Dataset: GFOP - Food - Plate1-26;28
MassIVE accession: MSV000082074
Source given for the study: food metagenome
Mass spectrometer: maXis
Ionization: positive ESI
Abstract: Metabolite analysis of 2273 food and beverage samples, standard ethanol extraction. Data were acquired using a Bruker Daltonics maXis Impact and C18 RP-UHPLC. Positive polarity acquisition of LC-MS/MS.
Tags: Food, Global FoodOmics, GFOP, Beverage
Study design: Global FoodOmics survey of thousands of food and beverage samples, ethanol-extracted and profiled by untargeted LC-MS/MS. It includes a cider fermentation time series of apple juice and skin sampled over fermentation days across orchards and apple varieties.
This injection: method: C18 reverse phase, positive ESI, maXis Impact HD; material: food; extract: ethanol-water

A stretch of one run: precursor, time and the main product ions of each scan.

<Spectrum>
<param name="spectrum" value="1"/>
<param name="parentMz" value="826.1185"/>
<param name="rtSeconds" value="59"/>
<Mz>623.033 622.029 205.099 188.072</Mz>
<rel_int>156 1000 137 265</rel_int>
</Spectrum>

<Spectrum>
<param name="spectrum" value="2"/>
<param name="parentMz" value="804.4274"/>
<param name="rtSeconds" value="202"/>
<Mz>804.430 741.430 740.429 644.002 561.268 560.259 559.253 495.257 443.264 413.225 412.217 393.211 333.125 329.219 299.176 298.178 246.186 227.141</Mz>
<rel_int>1000 251 413 52 50 83 145 59 57 53 155 84 47 49 52 136 47 115</rel_int>
</Spectrum>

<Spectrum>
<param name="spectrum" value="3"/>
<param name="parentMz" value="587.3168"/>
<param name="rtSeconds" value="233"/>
<Mz>558.030 390.185 389.185 303.154 302.152 286.175 268.145 213.161 205.101 199.143 185.096 183.112 171.153 157.099 136.076 129.102 86.098 70.067</Mz>
<rel_int>60 71 304 206 1000 127 58 74 177 162 95 64 131 174 56 62 70 76</rel_int>
</Spectrum>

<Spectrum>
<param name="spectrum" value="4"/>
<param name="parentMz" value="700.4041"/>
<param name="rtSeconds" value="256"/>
<Mz>700.399 488.248 399.264 390.183 389.183 312.227 304.157 303.154 302.151 213.161 205.098 188.072 187.109 185.167 185.094 157.097</Mz>
<rel_int>91 32 61 64 227 103 33 155 1000 256 60 75 38 164 65 36</rel_int>
</Spectrum>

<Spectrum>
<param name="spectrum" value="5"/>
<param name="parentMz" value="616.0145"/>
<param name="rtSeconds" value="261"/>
<Mz>540.000 477.999 386.240 385.243 333.058 315.208 314.208 300.194 230.158 229.155 201.124 185.093 183.154 173.131 169.096 166.087 143.121 129.103</Mz>
<rel_int>94 60 70 172 78 87 562 89 125 1000 547 72 52 365 88 94 71 55</rel_int>
</Spectrum>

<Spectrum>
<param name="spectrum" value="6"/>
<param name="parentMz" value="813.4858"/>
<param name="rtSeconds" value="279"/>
<Mz>813.487 512.345 488.253 425.313 414.283 413.277 395.264 390.190 389.183 326.244 314.208 303.154 302.150 228.180 227.176 205.095 199.182 185.092</Mz>
<rel_int>125 251 65 106 65 140 61 98 396 303 60 194 1000 82 414 71 117 80</rel_int>
</Spectrum>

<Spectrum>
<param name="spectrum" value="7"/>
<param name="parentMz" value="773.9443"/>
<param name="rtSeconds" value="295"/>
<Mz>516.301 499.293 498.289 481.282 480.279 464.269 463.271 462.269 338.256 337.253 319.243 227.144 126.023</Mz>
<rel_int>47 46 137 88 266 82 295 1000 58 214 41 31 30</rel_int>
</Spectrum>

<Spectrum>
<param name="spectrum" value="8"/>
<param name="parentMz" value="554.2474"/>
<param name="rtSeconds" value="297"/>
<Mz>554.246 538.286 538.243 537.240 536.234 520.268 518.220 502.260 500.206 484.247 413.262 148.004</Mz>
<rel_int>1000 29 19 25 81 24 17 18 17 34 23 25</rel_int>
</Spectrum>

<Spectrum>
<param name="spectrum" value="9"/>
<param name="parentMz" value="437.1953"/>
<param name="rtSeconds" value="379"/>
<Mz>437.194 303.116 156.078 110.072</Mz>
<rel_int>1000 50 137 100</rel_int>
</Spectrum>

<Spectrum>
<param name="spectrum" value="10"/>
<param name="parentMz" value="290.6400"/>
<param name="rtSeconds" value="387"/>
<Mz>258.039 241.074 240.100 216.980 199.972 198.969 190.964 184.074 181.027 180.959 172.954 166.069 162.946 154.942 136.933 125.000 104.107 86.095</Mz>
<rel_int>77 68 223 289 59 283 107 1000 111 215 107 90 82 167 138 623 169 133</rel_int>
</Spectrum>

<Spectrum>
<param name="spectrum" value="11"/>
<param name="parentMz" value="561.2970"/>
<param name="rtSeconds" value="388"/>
<Mz>561.301 506.238 505.233 381.241 360.263 359.258 342.186 341.178 240.102 201.166 184.073 159.120 146.982 121.104 119.088 107.086 104.109 86.099</Mz>
<rel_int>125 82 759 281 79 350 63 155 177 88 190 86 1000 90 73 66 199 165</rel_int>
</Spectrum>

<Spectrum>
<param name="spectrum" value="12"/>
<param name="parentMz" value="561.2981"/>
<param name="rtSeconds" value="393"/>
<Mz>561.298 532.262 531.763 525.316 524.314 506.237 505.232 495.184 477.171 359.259 341.180 184.074 146.982 104.108 86.098</Mz>
<rel_int>73 34 34 38 116 166 1000 33 86 62 117 73 171 438 44</rel_int>
</Spectrum>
